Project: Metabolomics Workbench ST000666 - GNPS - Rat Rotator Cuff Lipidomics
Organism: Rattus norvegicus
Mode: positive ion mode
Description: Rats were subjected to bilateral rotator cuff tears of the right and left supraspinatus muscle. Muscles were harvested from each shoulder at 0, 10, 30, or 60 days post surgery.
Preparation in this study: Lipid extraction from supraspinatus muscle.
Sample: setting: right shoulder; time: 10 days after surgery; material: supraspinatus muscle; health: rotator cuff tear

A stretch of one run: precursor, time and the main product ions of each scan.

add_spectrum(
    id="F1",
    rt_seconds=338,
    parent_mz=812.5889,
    peakList={184.0727: 437, 185.0760: 35, 618.1823: 42, 627.5347: 103, 754.5405: 934, 804.5536: 47, 806.5630: 1000}
)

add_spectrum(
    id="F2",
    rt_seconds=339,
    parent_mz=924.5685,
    peakList={184.0725: 173, 730.5403: 558, 754.5433: 58, 812.5667: 83, 830.5734: 1000, 924.5716: 172}
)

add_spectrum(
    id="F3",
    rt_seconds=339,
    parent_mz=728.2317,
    peakList={184.0733: 542, 599.5023: 500, 692.5256: 1000, 711.4956: 30}
)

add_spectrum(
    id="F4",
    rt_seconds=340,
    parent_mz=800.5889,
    peakList={184.0729: 152, 621.4877: 85, 742.5435: 63, 762.5052: 79, 768.5537: 1000, 800.5788: 214}
)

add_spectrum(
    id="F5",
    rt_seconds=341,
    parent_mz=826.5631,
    peakList={184.0729: 144, 641.5441: 45, 643.4713: 144, 767.4647: 156, 768.5560: 74, 807.5708: 1000, 808.5860: 40}
)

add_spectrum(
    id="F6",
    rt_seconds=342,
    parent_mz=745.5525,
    peakList={184.0728: 361, 599.5107: 105, 600.5192: 40, 715.5765: 1000, 745.5606: 231}
)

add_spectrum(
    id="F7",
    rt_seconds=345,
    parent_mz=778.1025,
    peakList={184.0738: 612, 730.5435: 1000}
)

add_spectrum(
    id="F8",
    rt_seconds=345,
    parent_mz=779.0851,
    peakList={184.0736: 168, 595.4689: 106, 719.4664: 145, 730.5411: 1000}
)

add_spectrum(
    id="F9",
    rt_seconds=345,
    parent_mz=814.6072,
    peakList={184.0740: 134, 619.4723: 40, 743.4658: 35, 756.5577: 1000, 802.5413: 189, 814.6102: 225}
)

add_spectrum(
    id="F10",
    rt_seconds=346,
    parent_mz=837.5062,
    peakList={651.5374: 143, 652.5403: 1000, 756.5592: 49}
)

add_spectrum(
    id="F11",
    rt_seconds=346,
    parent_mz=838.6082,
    peakList={184.0735: 126, 568.3406: 34, 651.5381: 153, 652.5414: 438, 653.5440: 1000, 780.5580: 936}
)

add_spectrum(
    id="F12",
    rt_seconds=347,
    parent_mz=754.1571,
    peakList={184.0734: 1000, 625.5309: 60, 685.5750: 35, 699.5699: 39, 701.3778: 32, 703.5765: 892, 717.5372: 58, 717.5917: 714}
)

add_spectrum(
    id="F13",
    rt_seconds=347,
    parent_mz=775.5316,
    peakList={184.0731: 558, 384.2639: 41, 590.5251: 34, 626.5127: 35, 699.5845: 104, 703.5768: 1000, 717.5900: 805, 754.5381: 247, 754.5717: 38}
)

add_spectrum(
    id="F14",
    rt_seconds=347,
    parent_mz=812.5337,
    peakList={184.0734: 194, 385.2742: 31, 603.5341: 101, 627.5356: 108, 647.5037: 82, 671.5054: 435, 730.5432: 84, 788.5617: 1000, 812.5284: 731}
)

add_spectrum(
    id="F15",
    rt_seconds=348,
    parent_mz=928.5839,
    peakList={651.5357: 1000, 669.4875: 117, 793.4826: 91, 794.5707: 43, 852.5558: 417, 911.5685: 201}
)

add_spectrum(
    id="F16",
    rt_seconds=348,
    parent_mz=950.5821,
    peakList={184.0728: 119, 651.5360: 431, 756.5546: 1000, 793.4812: 30, 852.5533: 160, 911.5663: 71, 928.5420: 114, 950.5865: 270}
)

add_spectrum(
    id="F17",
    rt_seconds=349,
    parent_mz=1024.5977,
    peakList={184.0733: 214, 651.5359: 180, 756.5574: 1000, 830.5737: 909, 852.5517: 66, 950.5851: 216, 1024.6018: 269}
)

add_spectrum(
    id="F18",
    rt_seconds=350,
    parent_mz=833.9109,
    peakList={184.0719: 843, 185.0755: 255, 186.0768: 181, 769.5616: 229, 792.5552: 1000, 809.5859: 74, 827.5535: 30, 827.6006: 294, 830.9455: 61}
)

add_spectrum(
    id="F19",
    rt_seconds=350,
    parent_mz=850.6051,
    peakList={184.0719: 121, 651.5345: 159, 792.5533: 275, 833.5814: 1000}
)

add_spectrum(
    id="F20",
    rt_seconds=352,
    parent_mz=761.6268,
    peakList={184.0736: 1000, 703.5740: 138, 756.5580: 933}
)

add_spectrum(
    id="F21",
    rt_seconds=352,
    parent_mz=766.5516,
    peakList={184.0730: 434, 577.5216: 439, 625.5182: 72, 703.5795: 271, 703.6112: 37, 749.5353: 44, 756.5542: 1000, 761.5878: 212, 766.5505: 348}
)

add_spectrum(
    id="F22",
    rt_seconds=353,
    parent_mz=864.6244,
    peakList={184.0735: 189, 604.5382: 51, 806.5717: 1000, 808.5772: 30, 809.5818: 412, 864.6241: 155}
)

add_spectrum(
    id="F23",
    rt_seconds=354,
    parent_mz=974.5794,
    peakList={341.3069: 80, 627.5377: 1000, 780.5536: 90, 806.5673: 39, 887.5659: 114, 904.5630: 122}
)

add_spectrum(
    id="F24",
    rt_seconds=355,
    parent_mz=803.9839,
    peakList={184.0738: 1000, 502.3296: 40, 520.3409: 39, 745.5582: 318, 782.5695: 420, 783.5743: 32}
)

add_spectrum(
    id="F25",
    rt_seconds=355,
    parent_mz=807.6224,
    peakList={184.0737: 1000, 185.0763: 304, 805.0229: 118}
)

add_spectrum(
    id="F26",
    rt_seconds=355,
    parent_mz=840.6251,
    peakList={184.0736: 134, 655.5571: 52, 782.5701: 1000, 828.5528: 82, 840.6192: 156}
)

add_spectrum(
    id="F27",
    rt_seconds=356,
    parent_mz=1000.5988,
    peakList={184.0736: 128, 603.5357: 131, 678.5565: 87, 782.5712: 445, 806.5712: 1000, 863.5585: 50, 1000.6030: 252}
)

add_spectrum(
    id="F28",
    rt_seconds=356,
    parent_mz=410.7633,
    peakList={217.0185: 1000, 319.1950: 333, 337.2050: 62, 379.2506: 31}
)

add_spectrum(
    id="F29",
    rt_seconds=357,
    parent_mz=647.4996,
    peakList={162.9450: 30, 217.0177: 1000, 319.1947: 458, 337.2048: 209, 411.0460: 132, 443.2554: 67, 502.3286: 408, 647.5055: 935}
)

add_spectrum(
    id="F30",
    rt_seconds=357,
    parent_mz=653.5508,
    peakList={145.1013: 14, 217.0178: 124, 267.2665: 12, 319.1947: 82, 337.2074: 41, 411.0471: 34, 502.2805: 15, 502.3266: 96, 647.5037: 363, 653.5523: 1000}
)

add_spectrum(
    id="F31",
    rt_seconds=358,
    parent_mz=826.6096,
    peakList={184.0737: 279, 627.5356: 273, 768.5551: 1000, 812.5436: 75, 818.5723: 749, 826.5988: 324}
)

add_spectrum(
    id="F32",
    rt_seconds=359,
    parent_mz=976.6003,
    peakList={184.0733: 150, 653.5504: 119, 782.5708: 1000, 856.5850: 620, 930.5489: 32, 976.6002: 278}
)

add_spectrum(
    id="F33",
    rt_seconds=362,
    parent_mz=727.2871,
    peakList={337.2774: 194, 586.4958: 111, 623.5044: 1000}
)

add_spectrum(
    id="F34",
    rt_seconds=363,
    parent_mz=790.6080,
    peakList={184.0735: 149, 649.5193: 391, 732.5541: 1000, 776.5566: 40, 786.5883: 43}
)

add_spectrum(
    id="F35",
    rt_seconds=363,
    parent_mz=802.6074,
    peakList={184.0731: 362, 649.5210: 551, 732.5550: 1000, 744.5562: 289, 790.5494: 221, 802.6037: 66}
)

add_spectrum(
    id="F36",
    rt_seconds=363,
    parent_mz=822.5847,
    peakList={184.0730: 276, 623.5038: 73, 649.5184: 415, 732.5505: 865, 744.5569: 550, 764.5441: 139, 790.5422: 94, 802.5461: 66, 802.5982: 119, 822.5969: 1000}
)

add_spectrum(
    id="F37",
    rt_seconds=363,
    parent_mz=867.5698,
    peakList={184.0729: 278, 649.5182: 170, 732.5539: 385, 744.5596: 317, 764.5535: 220, 808.5771: 225, 809.5778: 1000, 822.5953: 863, 860.5383: 177, 860.5931: 106}
)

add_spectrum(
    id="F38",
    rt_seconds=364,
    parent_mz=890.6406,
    peakList={184.0725: 316, 630.5531: 398, 732.5539: 184, 808.5782: 194, 809.5793: 1000, 822.5967: 486, 832.5858: 830, 867.5848: 168, 867.6340: 171, 890.6300: 209}
)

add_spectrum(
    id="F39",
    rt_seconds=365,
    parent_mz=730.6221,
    peakList={184.0732: 1000, 185.0764: 127, 573.4888: 74, 599.5010: 210, 714.5438: 243}
)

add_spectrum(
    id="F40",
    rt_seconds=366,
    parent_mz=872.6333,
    peakList={184.0728: 124, 338.3081: 35, 385.2740: 173, 806.5757: 70, 814.5754: 56, 820.5800: 1000}
)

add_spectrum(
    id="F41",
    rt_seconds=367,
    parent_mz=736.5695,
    peakList={184.0735: 255, 185.0766: 68, 186.0784: 71, 187.0812: 21, 561.4914: 45, 629.5540: 102, 649.5184: 57, 684.5675: 30, 702.5450: 73, 736.5727: 1000}
)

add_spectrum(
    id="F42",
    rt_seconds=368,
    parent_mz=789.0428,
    peakList={184.0733: 184, 185.0771: 36, 478.3284: 43, 603.5338: 229, 629.5506: 38, 647.5048: 79, 735.5618: 58, 736.5703: 1000}
)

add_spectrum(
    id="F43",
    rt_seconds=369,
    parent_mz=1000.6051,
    peakList={184.0733: 96, 645.4877: 176, 769.4788: 160, 806.5720: 1000, 828.5547: 524, 1000.6011: 238}
)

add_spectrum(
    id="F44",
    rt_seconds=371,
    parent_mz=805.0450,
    peakList={146.9818: 81, 184.0732: 474, 313.2726: 52, 478.3347: 76, 599.5082: 149, 621.4865: 1000, 745.4781: 892, 782.5692: 364, 783.5826: 60, 802.0109: 71}
)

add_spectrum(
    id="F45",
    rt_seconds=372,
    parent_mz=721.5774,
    peakList={184.0729: 1000, 185.0757: 107}
)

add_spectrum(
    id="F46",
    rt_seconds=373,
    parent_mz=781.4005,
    peakList={184.0733: 1000, 496.3402: 40, 598.4904: 32, 722.4786: 40, 758.5676: 325}
)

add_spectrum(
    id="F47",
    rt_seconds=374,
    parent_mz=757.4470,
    peakList={184.0727: 403, 549.4868: 613, 690.5410: 1000}
)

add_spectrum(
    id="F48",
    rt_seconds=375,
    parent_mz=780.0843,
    peakList={184.0730: 48, 385.2731: 463, 388.2624: 190, 631.5084: 142, 759.5693: 40, 772.5260: 1000}
)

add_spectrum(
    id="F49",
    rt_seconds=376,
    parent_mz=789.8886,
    peakList={385.2733: 250, 388.2586: 112, 478.3318: 88, 631.5074: 103, 759.5806: 78, 772.5254: 1000, 779.5789: 102, 780.5518: 149, 782.5620: 87, 783.5726: 80}
)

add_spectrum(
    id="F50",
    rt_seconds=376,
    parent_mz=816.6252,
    peakList={184.0727: 156, 758.5690: 1000}
)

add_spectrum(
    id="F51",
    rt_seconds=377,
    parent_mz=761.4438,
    peakList={184.0749: 1000, 185.0778: 375, 186.0793: 256, 187.0820: 31, 759.1741: 55}
)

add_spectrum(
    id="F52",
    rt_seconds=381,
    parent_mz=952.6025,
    peakList={184.0730: 147, 758.5700: 451, 858.5997: 1000, 952.5977: 115}
)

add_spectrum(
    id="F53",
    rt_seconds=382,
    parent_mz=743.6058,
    peakList={184.0737: 153, 314.2783: 46, 315.2858: 41, 579.5349: 469, 600.5062: 151, 601.5095: 156, 602.5138: 724, 649.5201: 1000, 698.5134: 99, 743.6040: 257}
)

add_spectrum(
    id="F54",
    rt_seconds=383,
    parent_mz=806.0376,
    peakList={184.0738: 1000, 480.3455: 51, 550.3308: 116, 605.5530: 52, 649.5198: 575, 790.5765: 414}
)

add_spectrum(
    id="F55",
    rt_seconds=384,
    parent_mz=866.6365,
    peakList={184.0733: 193, 655.5668: 928, 681.5744: 30, 782.5720: 178, 808.5861: 1000, 820.5872: 121, 840.5776: 427, 866.6335: 305}
)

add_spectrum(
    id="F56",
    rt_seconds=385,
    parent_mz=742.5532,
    peakList={313.2753: 103, 599.5046: 669, 600.5054: 56, 601.5171: 1000, 740.5231: 224}
)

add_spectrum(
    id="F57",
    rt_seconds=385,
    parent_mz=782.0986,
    peakList={184.0737: 304, 599.5016: 168, 600.5098: 45, 601.5181: 1000, 740.5214: 58, 742.5370: 475}
)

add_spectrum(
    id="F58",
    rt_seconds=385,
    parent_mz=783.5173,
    peakList={184.0742: 1000, 185.0771: 157, 601.5172: 92, 742.5340: 52, 781.0940: 72}
)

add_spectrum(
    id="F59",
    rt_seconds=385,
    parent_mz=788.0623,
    peakList={184.0741: 1000, 185.0771: 330, 186.0782: 186}
)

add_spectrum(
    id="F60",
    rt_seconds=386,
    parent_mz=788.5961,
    peakList={184.0735: 261, 185.0769: 104, 186.0784: 90, 187.0822: 17, 603.5334: 24, 647.5052: 41, 745.4775: 22, 786.1129: 9, 786.5934: 133, 788.5971: 1000}
)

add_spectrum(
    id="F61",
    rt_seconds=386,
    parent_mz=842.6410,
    peakList={184.0738: 252, 657.5732: 50, 675.5336: 73, 758.5701: 145, 784.5870: 1000, 787.6002: 39, 788.5955: 49, 816.5911: 539, 842.6337: 224}
)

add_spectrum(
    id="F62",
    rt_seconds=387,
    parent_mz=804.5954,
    peakList={184.0740: 194, 621.4894: 35, 745.4733: 35, 746.5669: 173, 796.5856: 1000, 798.5931: 44, 799.5941: 367}
)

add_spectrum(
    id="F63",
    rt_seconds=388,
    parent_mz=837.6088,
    peakList={184.0745: 446, 185.0767: 36, 652.5371: 41, 834.6024: 1000, 837.6107: 788}
)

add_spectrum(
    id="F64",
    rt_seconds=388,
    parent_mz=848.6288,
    peakList={184.0746: 185, 790.5751: 1000, 834.6006: 135, 837.6100: 369, 848.6234: 201}
)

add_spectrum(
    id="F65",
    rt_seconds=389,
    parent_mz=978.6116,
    peakList={184.0744: 174, 784.5859: 1000, 790.5752: 773, 837.6089: 81, 848.6238: 121, 978.6143: 279}
)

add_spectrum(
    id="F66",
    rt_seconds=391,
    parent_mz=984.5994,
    peakList={184.0733: 35, 637.5189: 1000, 772.5897: 142, 778.5380: 758, 790.5749: 161, 984.6044: 33}
)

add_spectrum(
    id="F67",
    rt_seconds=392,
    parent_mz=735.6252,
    peakList={184.0729: 1000, 185.0756: 145, 733.2468: 41}
)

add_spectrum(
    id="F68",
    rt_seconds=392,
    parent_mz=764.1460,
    peakList={184.0726: 124, 570.5189: 150, 694.5144: 186, 735.5693: 1000, 753.5276: 44, 753.5880: 703}
)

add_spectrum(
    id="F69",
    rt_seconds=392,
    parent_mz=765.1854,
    peakList={184.0733: 85, 570.5196: 172, 694.5125: 282, 735.5151: 48, 735.5728: 1000, 753.5415: 104, 753.5818: 755, 763.5948: 44}
)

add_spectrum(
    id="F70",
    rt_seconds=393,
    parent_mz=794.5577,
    peakList={184.0728: 1000, 185.0758: 251, 186.0770: 93, 652.5364: 42, 653.5406: 225, 735.5732: 46, 736.5751: 220, 768.5815: 666, 792.0819: 41}
)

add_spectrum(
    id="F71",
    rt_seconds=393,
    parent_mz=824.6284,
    peakList={184.0726: 180, 766.5745: 1000, 794.5966: 279, 824.6214: 197}
)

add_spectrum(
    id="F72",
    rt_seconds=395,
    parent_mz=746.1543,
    peakList={184.0732: 935, 480.3427: 35, 502.3302: 59, 601.5182: 180, 742.5749: 1000}
)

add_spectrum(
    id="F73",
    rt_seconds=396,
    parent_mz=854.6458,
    peakList={184.0728: 160, 605.4885: 41, 647.5037: 33, 669.5802: 33, 729.4852: 184, 770.5137: 84, 770.5904: 94, 788.5554: 964, 796.5844: 1000, 854.6387: 191}
)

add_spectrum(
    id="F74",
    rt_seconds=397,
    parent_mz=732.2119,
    peakList={184.0730: 1000, 185.0755: 39, 385.2741: 68}
)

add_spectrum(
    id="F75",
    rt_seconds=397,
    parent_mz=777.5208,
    peakList={385.2743: 1000, 386.2773: 362, 387.2807: 380, 388.2830: 175, 390.2774: 413, 391.2802: 171, 392.2840: 164, 633.5234: 130, 636.5324: 180, 774.5507: 169}
)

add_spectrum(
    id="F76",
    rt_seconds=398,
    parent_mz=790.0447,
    peakList={385.2751: 85, 386.2776: 169, 387.2797: 155, 388.2832: 95, 390.2757: 43, 391.2822: 73, 392.2847: 82, 636.5380: 86, 776.5499: 63, 777.5518: 1000}
)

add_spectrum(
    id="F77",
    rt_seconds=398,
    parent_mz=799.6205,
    peakList={184.0730: 928, 185.0757: 51, 526.3288: 42, 651.5355: 34, 792.5906: 1000}
)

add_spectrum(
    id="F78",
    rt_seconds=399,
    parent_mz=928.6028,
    peakList={184.0725: 140, 734.5717: 180, 792.5925: 161, 799.6052: 1000, 928.5974: 48}
)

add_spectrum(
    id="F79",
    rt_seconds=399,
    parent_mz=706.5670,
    peakList={184.0728: 681, 305.2819: 64, 633.5200: 1000, 704.5620: 720, 706.5750: 850}
)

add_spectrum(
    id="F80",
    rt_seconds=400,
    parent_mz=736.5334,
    peakList={184.0735: 960, 185.0769: 277, 186.0776: 109, 203.1801: 85, 266.2853: 229, 279.2684: 97, 361.2747: 1000, 364.2636: 551, 583.5087: 205, 724.5308: 297}
)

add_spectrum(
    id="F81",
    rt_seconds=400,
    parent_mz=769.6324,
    peakList={184.0735: 742, 185.0766: 87, 625.5196: 143, 628.5391: 122, 766.5759: 1000}
)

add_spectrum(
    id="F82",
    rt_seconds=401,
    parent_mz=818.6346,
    peakList={184.0737: 267, 760.5868: 1000, 769.5919: 52, 804.5938: 248}
)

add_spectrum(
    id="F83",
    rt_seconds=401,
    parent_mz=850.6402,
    peakList={184.0735: 262, 760.5836: 796, 762.4727: 33, 792.5938: 203, 804.5797: 44, 818.6077: 443, 822.6017: 1000, 850.6439: 45}
)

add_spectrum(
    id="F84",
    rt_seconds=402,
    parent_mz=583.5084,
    peakList={81.0706: 27, 93.0684: 19, 135.1149: 19, 171.1150: 23, 203.1779: 49, 277.2549: 23, 279.2670: 162, 484.2783: 359, 565.4882: 25, 583.5066: 1000}
)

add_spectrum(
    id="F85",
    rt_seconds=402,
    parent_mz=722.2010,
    peakList={266.2829: 51, 279.2686: 41, 311.2558: 43, 313.2735: 194, 337.2733: 808, 364.2605: 286, 388.2589: 92, 559.5093: 149, 682.5182: 49, 700.5288: 1000}
)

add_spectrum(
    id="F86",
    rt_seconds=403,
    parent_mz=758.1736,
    peakList={184.0716: 241, 327.2918: 108, 364.2593: 38, 387.2886: 172, 609.5220: 44, 613.5190: 1000, 750.5463: 74, 754.5402: 737}
)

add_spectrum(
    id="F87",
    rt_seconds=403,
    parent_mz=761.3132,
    peakList={86.0967: 36, 124.9990: 35, 184.0723: 1000, 185.0747: 219, 758.5743: 35, 759.1824: 74}
)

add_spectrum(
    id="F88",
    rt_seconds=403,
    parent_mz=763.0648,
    peakList={184.0725: 1000, 185.0755: 272, 186.0768: 100, 760.1802: 53}
)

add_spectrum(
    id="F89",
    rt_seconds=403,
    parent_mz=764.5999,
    peakList={184.0722: 376, 185.0754: 136, 186.0765: 90, 386.2745: 20, 623.5173: 24, 762.5929: 619, 764.5975: 1000}
)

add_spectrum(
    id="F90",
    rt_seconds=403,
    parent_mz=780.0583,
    peakList={184.0722: 131, 185.0760: 53, 186.0766: 52, 386.2749: 32, 639.5323: 30, 762.5895: 297, 763.5936: 95, 764.5989: 1000}
)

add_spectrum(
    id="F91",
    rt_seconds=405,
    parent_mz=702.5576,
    peakList={313.2737: 131, 314.2778: 171, 315.2802: 92, 337.2750: 573, 338.2780: 981, 339.2809: 629, 364.2620: 296, 365.2651: 450, 366.2674: 241, 561.5210: 1000}
)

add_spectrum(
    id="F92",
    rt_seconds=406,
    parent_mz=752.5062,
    peakList={361.2748: 403, 362.2784: 688, 363.2815: 410, 365.2654: 272, 387.2906: 382, 388.2942: 742, 389.2971: 529, 390.2779: 294, 391.2813: 450, 611.5356: 1000}
)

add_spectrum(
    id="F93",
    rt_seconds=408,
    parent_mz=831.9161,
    peakList={184.0738: 1000, 185.0766: 226, 787.6066: 907}
)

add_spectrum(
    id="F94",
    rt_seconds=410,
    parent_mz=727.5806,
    peakList={337.2752: 1000, 338.2782: 435, 339.2902: 171, 340.2941: 70, 388.2612: 74, 390.2777: 490, 391.2815: 212, 577.5194: 95, 585.5251: 219, 586.5286: 283}
)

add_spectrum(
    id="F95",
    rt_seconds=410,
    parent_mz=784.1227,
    peakList={184.0735: 228, 185.0773: 53, 280.3016: 47, 293.2860: 37, 378.2782: 281, 385.2750: 792, 621.5287: 138, 762.5666: 1000}
)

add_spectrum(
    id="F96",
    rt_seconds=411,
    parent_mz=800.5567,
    peakList={184.0731: 376, 378.2781: 86, 385.2729: 255, 762.5447: 370, 762.5825: 268, 783.5900: 127, 784.5826: 149, 798.5467: 150, 798.5981: 1000, 800.5483: 99}
)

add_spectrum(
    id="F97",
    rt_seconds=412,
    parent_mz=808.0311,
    peakList={184.0737: 128, 387.2908: 624, 390.2781: 221, 635.5397: 153, 750.5471: 72, 776.5616: 1000}
)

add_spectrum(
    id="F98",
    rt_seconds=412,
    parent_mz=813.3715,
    peakList={184.0745: 1000, 185.0769: 156, 186.0782: 89, 810.6025: 329}
)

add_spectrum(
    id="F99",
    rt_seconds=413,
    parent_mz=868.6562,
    peakList={184.0739: 306, 810.6010: 1000, 836.6172: 482, 868.6532: 157}
)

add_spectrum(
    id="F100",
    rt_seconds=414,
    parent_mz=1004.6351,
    peakList={184.0737: 103, 810.6004: 1000, 836.6147: 51, 868.6570: 63, 1004.6306: 103}
)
